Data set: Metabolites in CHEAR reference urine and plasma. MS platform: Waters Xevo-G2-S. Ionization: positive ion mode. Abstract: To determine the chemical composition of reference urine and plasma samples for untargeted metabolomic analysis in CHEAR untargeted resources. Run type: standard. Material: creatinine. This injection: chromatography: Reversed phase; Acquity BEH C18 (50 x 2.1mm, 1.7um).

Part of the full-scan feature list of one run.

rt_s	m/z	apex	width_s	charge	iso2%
135	165.999	2.2e2	5	-	-
137	111.020	3.0e4	25	-	-
137	113.027	2.1e2	12	-	-
138	112.018	8.8e3	26	-	-
138	99.512	2.1e3	20	1	-
138	112.521	8.7e2	8	-	-
138	286.905	2.3e2	8	-	-
138	100.015	1.6e2	13	-	-
139	99.514	2.4e3	8	1	4
139	113.017	9.2e2	26	-	-
139	103.952	3.7e2	7	-	-
139	242.483	2.9e2	11	-	-
139	201.980	2.5e2	14	-	-
140	111.522	2.2e3	27	-	-
140	184.984	1.6e3	14	-	-
140	140.139	1.3e3	13	-	-
140	165.991	6.2e2	14	-	-
140	282.911	4.7e2	8	-	-
140	112.156	3.9e2	9	-	-
141	112.519	1.1e3	22	-	-
141	90.006	8.0e2	5	-	-
141	100.511	7.5e2	14	-	-
141	91.005	4.1e2	13	-	-
141	140.985	3.9e2	10	-	-
141	156.996	1.6e2	7	-	-
142	241.888	2.3e2	9	-	-
143	139.988	2.7e4	18	1	17
143	242.283	9.4e3	22	1	-
143	98.960	4.4e2	16	-	-
143	92.004	3.0e2	11	-	-
144	90.507	9.0e3	24	-	-
144	143.979	6.0e2	18	-	-
144	109.522	1.7e2	21	-	-
144	92.499	1.7e2	9	-	-
145	91.505	2.8e3	22	1	-
145	241.881	4.0e2	13	-	-
145	143.961	3.9e2	10	-	-
145	112.153	3.1e2	12	-	-
145	142.992	2.9e2	13	-	-
145	115.974	2.3e2	26	-	-
145	172.958	2.2e2	4	-	-
146	91.012	3.6e2	17	-	-
147	142.984	3.8e2	20	-	-
147	92.503	3.0e2	17	-	-
148	139.959	2.7e2	8	-	-
148	145.136	2.4e2	9	-	-
148	155.990	1.7e2	9	-	-
148	140.149	1.7e2	8	-	-
149	184.989	1.2e3	19	-	-
149	97.971	7.3e2	7	-	-
149	138.143	5.2e2	6	-	-
149	135.995	4.6e2	7	-	-
149	105.954	3.2e2	27	-	-
149	145.981	2.6e2	11	-	-
149	115.970	1.6e2	14	-	-
151	100.507	3.9e2	8	-	-
151	135.988	3.1e2	6	-	-
151	92.007	2.7e2	16	-	-
151	186.986	2.6e2	7	-	-
151	140.985	2.6e2	10	-	-
151	165.980	2.0e2	20	-	-
152	140.996	3.4e2	16	-	-
152	111.529	2.8e2	6	-	-
152	143.966	2.3e2	5	-	-
152	234.962	2.0e2	9	-	-
152	91.001	1.7e2	10	-	-
153	279.090	3.8e2	9	-	-
153	243.274	2.3e2	10	-	-
153	156.993	2.3e2	12	-	-
154	139.963	7.3e2	20	1	-
154	109.026	5.8e2	7	-	-
154	98.966	3.5e2	4	-	-
154	157.010	2.6e2	12	-	-
154	142.973	2.4e2	6	-	-
154	282.905	2.1e2	12	-	-
155	142.961	6.0e2	11	-	-
155	99.516	5.1e2	13	-	-
155	103.960	4.1e2	5	-	-
155	111.153	3.8e2	10	-	-
156	135.990	5.2e2	6	-	-
158	100.510	4.8e2	14	-	-
158	115.981	4.1e2	23	-	-
158	113.019	3.5e2	13	-	-
159	183.989	1.2e3	21	-	-
159	97.964	4.7e2	7	-	-
159	170.960	4.6e2	9	-	-
159	111.160	2.5e2	4	-	-
159	184.977	2.4e2	8	-	-
159	111.970	1.8e2	6	-	-
160	277.859	1.3e3	9	-	-
160	131.934	3.9e2	10	-	-
160	318.887	3.5e2	6	-	-
160	140.145	1.9e2	19	-	-
160	191.962	1.9e2	4	-	-
161	172.956	1.5e4	7	1	19
161	146.979	1.2e3	6	-	-
161	183.983	1.0e3	13	-	-
161	138.986	9.5e2	7	-	-
161	143.974	8.1e2	29	-	-
161	97.512	2.4e2	10	-	-
